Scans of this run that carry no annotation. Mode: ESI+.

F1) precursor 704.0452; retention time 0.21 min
<pre>
(645.009,12);
(644.013,100)
</pre>

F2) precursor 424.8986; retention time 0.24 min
<pre>
(420.748,9);
(381.021,100);
(323.028,11);
(288.924,17);
(267.025,11);
(258.940,11);
(242.861,10);
(232.895,21);
(218.927,23);
(199.991,11);
(191.041,30);
(174.940,14);
(165.990,9);
(134.017,9);
(121.973,10);
(112.895,13);
(96.922,18);
(80.947,18)
</pre>

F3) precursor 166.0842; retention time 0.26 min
<pre>
(166.085,100);
(144.002,12);
(123.045,6);
(105.039,6);
(84.962,13)
</pre>

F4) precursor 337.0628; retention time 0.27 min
<pre>
(337.063,100);
(291.060,1);
(279.059,12);
(247.063,2);
(235.070,1);
(233.056,3);
(221.090,2);
(221.048,1);
(219.081,1);
(217.055,1);
(213.068,1);
(204.025,12);
(203.078,5);
(175.046,3);
(160.036,1);
(146.019,2);
(138.052,3);
(132.003,2)
</pre>

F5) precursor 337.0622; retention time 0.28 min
<pre>
(337.063,100);
(279.057,11);
(278.044,1);
(247.065,2);
(235.064,3);
(233.052,2);
(221.087,1);
(217.058,1);
(205.099,1);
(205.031,1);
(204.081,1);
(204.025,12);
(203.076,5);
(178.008,3);
(160.035,2);
(146.019,2);
(138.052,1);
(132.004,5)
</pre>

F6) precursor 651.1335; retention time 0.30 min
<pre>
(651.133,37);
(360.049,8);
(359.043,65);
(316.083,11);
(315.081,100)
</pre>

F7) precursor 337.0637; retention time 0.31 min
<pre>
(337.063,100);
(293.068,2);
(280.057,2);
(279.059,9);
(277.043,1);
(248.071,1);
(247.068,3);
(233.052,5);
(221.085,3);
(217.056,1);
(205.025,1);
(204.026,14);
(203.079,5);
(190.009,1);
(175.049,1);
(148.817,1);
(138.053,1);
(132.003,3)
</pre>

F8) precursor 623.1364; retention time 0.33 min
<pre>
(623.136,40);
(558.013,10);
(540.007,28);
(477.990,6);
(475.994,8);
(455.986,6);
(415.971,7);
(393.972,4);
(349.056,17);
(332.053,10);
(331.958,7);
(331.050,100);
(305.067,7);
(287.059,10);
(269.046,8);
(243.067,4)
</pre>

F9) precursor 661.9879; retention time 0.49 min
<pre>
(661.984,9);
(659.986,67);
(640.013,10);
(622.029,100);
(574.005,10);
(558.016,13);
(541.975,9);
(540.007,17);
(532.027,10);
(405.945,8);
(387.005,14);
(368.998,10);
(321.014,10);
(315.081,78);
(314.114,8);
(281.064,10);
(232.074,14);
(182.040,10)
</pre>

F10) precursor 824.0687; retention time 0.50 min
<pre>
(704.423,13);
(683.043,6);
(645.022,17);
(644.006,100);
(643.948,18);
(643.582,6);
(642.425,8);
(624.129,6);
(588.425,8);
(529.024,9);
(510.934,10);
(483.007,6);
(478.976,6);
(315.078,27);
(274.964,11);
(269.926,9);
(269.871,7);
(177.029,9)
</pre>

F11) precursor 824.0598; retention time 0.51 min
<pre>
(781.998,10);
(726.005,9);
(714.433,15);
(712.064,6);
(696.916,11);
(660.795,8);
(645.101,10);
(644.009,100);
(635.832,8);
(620.968,6);
(572.948,7);
(488.942,7);
(487.030,10);
(318.088,7);
(293.096,13);
(238.925,9);
(205.056,9);
(203.056,19)
</pre>

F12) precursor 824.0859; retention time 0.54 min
<pre>
(806.966,9);
(763.940,7);
(709.933,8);
(691.297,11);
(676.957,12);
(671.351,11);
(665.021,11);
(656.749,8);
(647.045,8);
(645.041,17);
(645.019,16);
(644.015,100);
(642.974,7);
(555.895,14);
(203.053,35);
(175.048,9);
(148.082,7);
(80.948,13)
</pre>

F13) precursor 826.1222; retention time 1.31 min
<pre>
(643.952,5);
(624.057,9);
(623.030,12);
(622.030,100);
(575.921,5);
(265.250,8);
(226.949,4);
(205.096,12);
(188.072,9);
(168.947,6);
(115.037,7);
(113.086,6)
</pre>

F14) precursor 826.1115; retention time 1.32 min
<pre>
(769.804,6);
(701.998,9);
(691.967,8);
(644.025,12);
(633.558,6);
(623.130,6);
(623.032,23);
(622.030,100);
(621.707,7);
(551.177,6);
(544.001,7);
(386.077,7);
(206.101,11);
(205.093,16);
(203.057,8);
(189.074,8);
(188.073,28);
(164.933,7)
</pre>

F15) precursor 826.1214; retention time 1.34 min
<pre>
(710.846,6);
(689.023,7);
(679.816,7);
(645.012,13);
(644.009,19);
(624.023,10);
(623.030,37);
(622.021,100);
(621.874,7);
(619.938,8);
(608.887,6);
(572.627,6);
(518.977,8);
(447.024,7);
(386.800,5);
(205.097,29);
(188.073,34);
(101.100,8)
</pre>

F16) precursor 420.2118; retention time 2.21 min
<pre>
(420.210,100);
(382.910,10);
(356.976,9);
(336.938,6);
(284.971,10);
(204.134,12)
</pre>

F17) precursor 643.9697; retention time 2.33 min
<pre>
(642.153,54);
(603.044,83);
(559.681,37);
(557.412,100);
(545.941,76);
(522.939,52);
(520.841,61);
(484.921,35);
(464.177,72);
(455.990,50);
(426.851,52);
(372.943,37);
(330.910,57);
(327.908,72);
(315.008,63);
(158.969,61)
</pre>

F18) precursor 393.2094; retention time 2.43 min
<pre>
(393.213,100);
(370.999,10);
(362.847,10);
(349.002,13);
(329.183,10);
(327.156,9);
(320.908,14);
(291.782,12);
(289.977,15);
(289.052,13);
(287.971,9);
(262.993,8);
(261.926,11);
(247.930,11);
(220.050,8);
(150.975,8)
</pre>

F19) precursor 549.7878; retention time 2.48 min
<pre>
(549.785,100);
(472.745,10);
(444.814,8);
(424.995,9);
(406.380,9);
(399.979,11);
(377.932,9);
(370.968,9);
(359.192,9);
(338.192,9);
(332.916,11);
(330.960,9);
(330.129,9);
(297.155,10);
(296.154,14);
(293.025,11);
(111.074,13);
(110.075,11)
</pre>

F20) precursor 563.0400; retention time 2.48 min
<pre>
(561.276,5);
(554.992,11);
(524.942,5);
(517.074,4);
(471.016,5);
(455.227,4);
(440.964,8);
(364.994,6);
(311.027,7);
(295.011,20);
(294.021,8);
(293.995,7);
(293.017,100);
(291.173,5);
(272.038,5);
(232.990,16);
(140.068,4)
</pre>

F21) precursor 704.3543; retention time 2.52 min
<pre>
(645.007,38);
(644.010,100);
(574.762,6);
(511.307,6);
(491.276,6);
(427.228,6);
(388.934,5);
(382.990,5);
(366.214,5);
(292.109,6);
(274.093,10);
(243.141,5);
(234.928,6);
(204.084,8);
(186.076,11);
(168.064,7);
(140.069,5);
(126.054,6)
</pre>

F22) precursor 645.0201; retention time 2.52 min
<pre>
(645.017,100);
(629.367,58);
(614.225,45);
(568.925,49);
(558.818,43);
(516.972,37);
(501.052,42);
(471.030,49);
(422.878,43);
(347.078,31);
(238.955,28);
(228.101,25);
(159.132,45);
(132.992,69)
</pre>

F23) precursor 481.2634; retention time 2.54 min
<pre>
(481.262,100);
(479.252,8);
(447.305,10);
(442.941,7);
(438.905,13);
(395.031,10);
(393.011,10);
(391.071,10);
(378.925,9);
(375.852,7);
(357.226,7);
(325.211,9);
(312.149,10);
(290.869,8);
(227.048,10);
(214.918,7);
(210.903,8);
(173.130,10)
</pre>

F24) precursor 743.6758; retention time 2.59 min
<pre>
(743.672,100);
(740.266,29);
(680.891,26);
(680.350,21);
(648.990,15);
(644.019,21);
(626.831,17);
(585.307,18);
(576.204,19);
(546.901,14);
(504.762,14);
(465.281,15);
(403.745,16);
(338.160,17);
(231.079,16);
(216.925,15);
(182.083,17);
(169.066,14)
</pre>

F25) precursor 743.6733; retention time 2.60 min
<pre>
(743.665,92);
(738.340,60);
(680.350,82);
(676.289,45);
(651.829,43);
(644.009,100);
(636.769,43);
(597.658,49);
(578.816,45);
(519.810,56);
(504.782,60);
(408.193,46);
(382.176,50);
(351.123,45);
(344.125,43);
(294.174,54);
(240.137,93);
(125.033,40)
</pre>

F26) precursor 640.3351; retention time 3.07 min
<pre>
(621.050,30);
(583.931,25);
(582.252,28);
(529.026,29);
(524.112,31);
(480.497,26);
(466.303,25);
(465.307,31);
(464.306,100);
(373.261,26);
(371.264,24);
(344.277,32);
(297.020,33);
(295.130,24);
(263.953,27);
(213.176,29);
(205.129,27);
(169.104,28)
</pre>

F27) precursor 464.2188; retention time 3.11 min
<pre>
(464.216,100);
(450.945,6);
(448.252,6);
(438.852,5);
(430.215,7);
(367.063,8);
(366.867,5);
(347.927,7);
(303.896,7);
(297.121,24);
(288.161,14);
(271.203,6);
(271.109,5);
(253.193,10);
(207.097,7);
(198.060,5);
(189.104,5);
(134.096,6)
</pre>

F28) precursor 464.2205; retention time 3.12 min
<pre>
(464.219,100);
(447.160,4);
(404.200,4);
(399.037,4);
(374.154,4);
(355.075,4);
(343.848,4);
(325.118,4);
(321.849,4);
(320.890,4);
(299.133,4);
(297.126,20);
(289.149,7);
(260.958,4);
(238.115,3);
(211.124,5);
(204.071,4);
(203.070,3)
</pre>

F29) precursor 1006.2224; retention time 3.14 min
<pre>
(924.228,5);
(900.895,5);
(880.800,5);
(854.824,5);
(806.877,9);
(803.159,5);
(778.277,5);
(678.874,6);
(645.137,4);
(645.020,12);
(644.012,100);
(513.938,5);
(161.008,4)
</pre>

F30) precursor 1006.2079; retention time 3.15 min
<pre>
(992.640,17);
(958.955,10);
(884.837,12);
(870.732,12);
(868.507,13);
(866.725,11);
(798.982,12);
(702.270,22);
(660.951,16);
(644.012,100);
(607.853,12);
(605.193,10);
(567.254,10);
(429.066,10);
(385.255,10);
(385.195,10);
(371.048,12);
(158.964,11)
</pre>

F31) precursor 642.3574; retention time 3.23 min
<pre>
(640.815,39);
(602.163,46);
(602.016,53);
(584.830,39);
(485.224,34);
(470.288,45);
(466.307,43);
(451.769,51);
(449.305,38);
(431.237,42);
(430.985,45);
(430.285,100);
(413.295,42);
(412.295,70);
(320.245,37);
(319.207,42);
(313.124,58);
(89.061,43)
</pre>

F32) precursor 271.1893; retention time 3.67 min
<pre>
(271.189,100);
(261.935,2);
(254.256,2);
(191.141,3);
(127.927,2)
</pre>

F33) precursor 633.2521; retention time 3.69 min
<pre>
(633.259,100);
(575.057,8);
(569.976,8);
(459.349,8);
(456.297,13);
(454.858,10);
(437.282,8);
(430.172,8);
(429.162,36);
(303.159,8);
(300.142,8);
(299.139,46);
(291.007,12);
(281.282,7);
(216.114,8);
(207.118,8);
(205.100,13);
(134.091,10)
</pre>

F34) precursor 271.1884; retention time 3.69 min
<pre>
(271.190,100);
(257.267,12);
(256.263,15);
(218.943,15);
(197.122,9);
(132.985,15);
(80.949,17)
</pre>

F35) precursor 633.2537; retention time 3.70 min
<pre>
(633.255,100);
(489.209,7);
(459.360,6);
(456.225,6);
(429.169,16);
(327.134,7);
(315.142,7);
(300.142,8);
(299.142,48);
(274.125,6);
(265.114,6);
(257.131,11);
(256.909,6);
(233.098,6);
(217.193,7);
(205.097,8);
(191.094,6);
(190.089,15)
</pre>

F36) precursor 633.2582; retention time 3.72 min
<pre>
(633.260,100);
(631.321,9);
(528.978,10);
(456.306,13);
(429.163,10);
(427.151,10);
(353.154,8);
(346.134,9);
(337.127,10);
(328.956,8);
(327.139,8);
(300.150,11);
(299.143,42);
(291.124,9);
(273.126,8);
(260.894,10);
(212.137,10);
(172.126,9)
</pre>

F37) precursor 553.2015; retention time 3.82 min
<pre>
(553.202,100);
(510.829,8);
(507.190,12);
(489.027,8);
(487.190,8);
(476.276,10);
(438.261,7);
(418.199,8);
(389.724,8);
(389.197,11);
(377.274,11);
(377.169,57);
(377.096,9);
(345.987,7);
(338.983,11);
(331.174,14);
(293.286,8);
(217.188,10)
</pre>

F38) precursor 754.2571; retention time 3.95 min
<pre>
(754.257,9);
(737.253,12);
(585.265,57);
(584.264,100);
(511.244,7);
(457.139,9);
(450.111,28);
(438.123,7);
(370.144,8);
(346.234,7);
(329.087,6);
(319.091,6);
(300.155,7);
(299.142,97);
(287.142,15);
(286.128,21);
(271.146,7);
(223.093,6)
</pre>

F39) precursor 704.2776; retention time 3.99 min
<pre>
(704.268,9);
(685.963,9);
(681.033,10);
(666.077,9);
(659.037,13);
(646.016,10);
(645.066,10);
(645.019,16);
(644.014,100);
(560.003,10);
(442.378,9);
(418.151,16);
(407.141,19);
(404.838,11);
(322.973,10);
(299.140,51);
(271.142,10);
(212.129,9)
</pre>

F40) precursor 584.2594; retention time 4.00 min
<pre>
(584.258,100);
(581.285,16);
(566.226,29);
(534.730,16);
(510.231,17);
(509.242,13);
(508.227,15);
(507.241,14);
(497.670,13);
(447.178,14);
(444.166,14);
(299.141,27);
(298.903,12);
(297.126,14);
(283.115,14);
(279.112,17);
(271.117,13);
(253.130,20)
</pre>

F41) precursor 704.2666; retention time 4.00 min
<pre>
(654.998,8);
(644.008,100);
(635.933,8);
(623.952,8);
(559.247,8);
(517.765,8);
(448.164,8);
(418.141,14);
(407.166,8);
(406.151,11);
(374.759,9);
(300.135,8);
(299.141,55);
(271.146,10);
(250.888,9);
(239.981,8);
(239.144,9);
(191.789,13)
</pre>

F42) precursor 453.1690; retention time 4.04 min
<pre>
(453.168,100);
(440.076,6);
(400.993,14);
(373.129,9);
(370.837,7);
(335.219,10);
(332.866,9);
(297.835,13);
(291.198,15);
(204.164,11);
(145.104,7);
(131.085,10);
(120.151,10)
</pre>

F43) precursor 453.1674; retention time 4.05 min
<pre>
(453.166,100);
(435.317,11);
(430.161,7);
(414.854,8);
(384.958,6);
(359.967,7);
(355.889,8);
(354.229,9);
(313.141,6);
(300.160,8);
(251.164,11);
(222.071,10);
(219.212,8);
(213.023,7);
(205.158,8);
(119.088,7);
(115.962,9);
(108.989,9)
</pre>

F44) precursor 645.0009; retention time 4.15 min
<pre>
(641.321,62);
(629.358,49);
(618.801,60);
(605.976,62);
(559.924,87);
(542.926,72);
(533.323,55);
(496.920,49);
(484.129,64);
(458.974,64);
(350.743,57);
(342.891,49);
(320.902,51);
(292.965,49);
(286.956,79);
(194.938,70);
(155.110,100);
(95.085,49)
</pre>

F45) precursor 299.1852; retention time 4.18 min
<pre>
(299.184,100);
(283.133,5);
(282.202,4);
(279.242,9);
(271.180,3);
(258.861,9);
(258.124,6);
(253.179,14);
(251.912,6);
(234.934,5);
(226.892,6);
(216.822,7);
(213.128,3);
(173.133,5)
</pre>

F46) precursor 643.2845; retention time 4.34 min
<pre>
(643.286,41);
(564.762,53);
(544.109,47);
(514.833,69);
(485.226,49);
(461.034,63);
(449.937,43);
(434.093,65);
(431.801,67);
(385.277,33);
(356.836,49);
(319.298,41);
(318.934,39);
(292.081,69);
(283.018,100);
(250.899,67);
(221.006,51)
</pre>

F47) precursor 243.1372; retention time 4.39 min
<pre>
(243.137,100);
(215.898,5);
(178.963,5);
(161.081,6)
</pre>

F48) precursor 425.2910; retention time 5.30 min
<pre>
(425.287,100);
(423.768,8);
(405.346,8);
(405.184,7);
(405.058,6);
(402.793,12);
(387.331,12);
(386.860,10);
(361.006,10);
(339.719,6);
(312.174,7);
(309.977,6);
(276.772,6);
(273.029,6);
(237.905,6);
(237.122,10);
(203.187,8);
(132.986,7)
</pre>

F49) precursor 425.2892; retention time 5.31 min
<pre>
(425.289,100);
(423.274,8);
(402.803,8);
(389.334,7);
(387.337,8);
(385.176,6);
(382.347,7);
(363.332,5);
(356.750,5);
(341.188,5);
(296.790,5);
(289.253,7);
(282.815,7);
(265.731,7);
(262.854,8);
(243.883,6);
(236.207,6);
(176.857,5)
</pre>

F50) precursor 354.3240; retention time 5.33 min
<pre>
(336.287,8);
(331.305,100);
(314.296,13);
(313.297,18);
(295.285,20);
(233.227,9);
(157.104,8);
(147.084,17);
(137.135,9);
(131.091,25);
(129.078,24);
(113.077,8);
(101.040,11);
(99.064,27);
(97.104,7);
(95.017,11);
(79.021,11);
(77.007,32)
</pre>

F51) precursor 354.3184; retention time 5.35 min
<pre>
(354.319,60);
(352.293,7);
(349.308,11);
(332.305,30);
(331.306,100);
(314.297,22);
(313.291,40);
(295.288,15);
(285.260,8);
(205.164,10);
(145.105,7);
(131.089,16);
(113.078,8);
(111.116,8);
(111.062,7);
(107.052,13);
(103.058,8);
(95.084,7)
</pre>

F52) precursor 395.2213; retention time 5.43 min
<pre>
(379.317,28);
(373.210,21);
(372.201,42);
(369.201,29);
(367.202,100);
(354.290,16);
(353.284,24);
(351.183,25);
(350.198,19);
(349.193,95);
(333.177,27);
(331.180,68);
(313.168,71);
(243.091,17);
(191.004,21);
(174.988,26);
(158.995,32);
(157.016,22)
</pre>

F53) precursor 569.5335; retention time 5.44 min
<pre>
(569.533,100);
(553.509,2);
(552.520,4);
(551.938,1);
(551.513,6);
(549.738,1);
(346.751,1);
(331.304,2);
(315.198,1);
(314.766,1);
(310.321,1);
(294.903,1);
(283.281,2);
(254.254,1);
(239.236,1);
(208.916,1);
(117.043,1);
(113.078,2)
</pre>

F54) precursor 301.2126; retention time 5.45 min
<pre>
(301.213,100);
(299.176,12);
(297.888,10);
(295.901,8);
(276.265,8);
(260.264,7);
(258.248,24);
(256.259,7);
(253.899,6);
(185.193,9);
(162.876,10);
(114.140,9);
(111.119,12);
(84.091,10);
(78.089,9)
</pre>

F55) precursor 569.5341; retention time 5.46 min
<pre>
(569.534,100);
(567.350,5);
(566.630,3);
(566.577,5);
(551.519,5);
(551.301,3);
(509.311,2);
(507.321,3);
(503.054,3);
(488.126,3);
(319.258,3);
(317.250,3);
(311.288,4);
(299.247,4);
(282.280,3);
(279.119,3);
(223.097,3);
(123.117,3)
</pre>

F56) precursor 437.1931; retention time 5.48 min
<pre>
(437.195,100);
(435.381,10);
(393.785,10);
(374.190,10);
(356.194,10);
(333.307,11);
(331.176,14);
(313.173,16);
(306.091,8);
(305.134,7);
(304.856,12);
(239.154,9);
(219.933,8);
(199.035,11);
(193.013,17);
(187.008,10);
(185.010,9);
(127.003,8)
</pre>

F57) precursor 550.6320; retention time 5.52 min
<pre>
(550.626,100);
(548.268,9);
(517.432,8);
(513.727,14);
(508.280,9);
(496.009,11);
(476.695,13);
(464.947,9);
(400.167,9);
(386.331,18);
(378.052,11);
(377.195,8);
(374.965,12);
(353.265,10);
(295.119,12);
(237.103,9);
(208.100,11);
(151.076,13)
</pre>

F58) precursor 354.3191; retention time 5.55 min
<pre>
(332.305,11);
(331.825,9);
(331.304,100);
(313.293,43);
(295.276,12);
(243.151,12);
(232.217,13);
(230.142,12);
(225.210,12);
(183.155,10);
(147.080,11);
(143.089,18);
(135.086,9);
(131.079,11);
(115.964,10);
(107.053,23);
(103.056,10);
(95.015,18)
</pre>

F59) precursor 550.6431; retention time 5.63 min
<pre>
(548.656,58);
(548.619,55);
(548.255,63);
(515.304,58);
(498.415,74);
(484.137,100);
(468.134,87);
(436.934,71);
(412.027,55);
(391.085,79);
(387.049,66);
(298.341,74);
(297.818,87);
(275.063,92);
(255.161,95);
(231.049,87);
(203.024,82);
(113.133,79)
</pre>

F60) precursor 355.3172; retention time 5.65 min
<pre>
(333.315,10);
(332.302,13);
(331.920,9);
(331.304,100);
(330.173,9);
(313.306,18);
(285.258,10);
(247.206,9);
(139.144,9);
(135.088,10);
(131.087,8);
(129.073,19);
(114.080,18);
(111.111,8);
(101.041,8);
(95.020,9);
(90.975,9);
(89.042,10)
</pre>

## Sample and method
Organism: Homo sapiens
Instrument: maXis
Preparation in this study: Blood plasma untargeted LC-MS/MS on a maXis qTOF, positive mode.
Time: 300 min after dosing
Clinical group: before antibiotics
Method: LC-MS/MS positive mode maXis
Material: blood plasma
Treatment: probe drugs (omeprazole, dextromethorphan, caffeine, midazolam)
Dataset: INN - Drug Metabolism Blood
Tags: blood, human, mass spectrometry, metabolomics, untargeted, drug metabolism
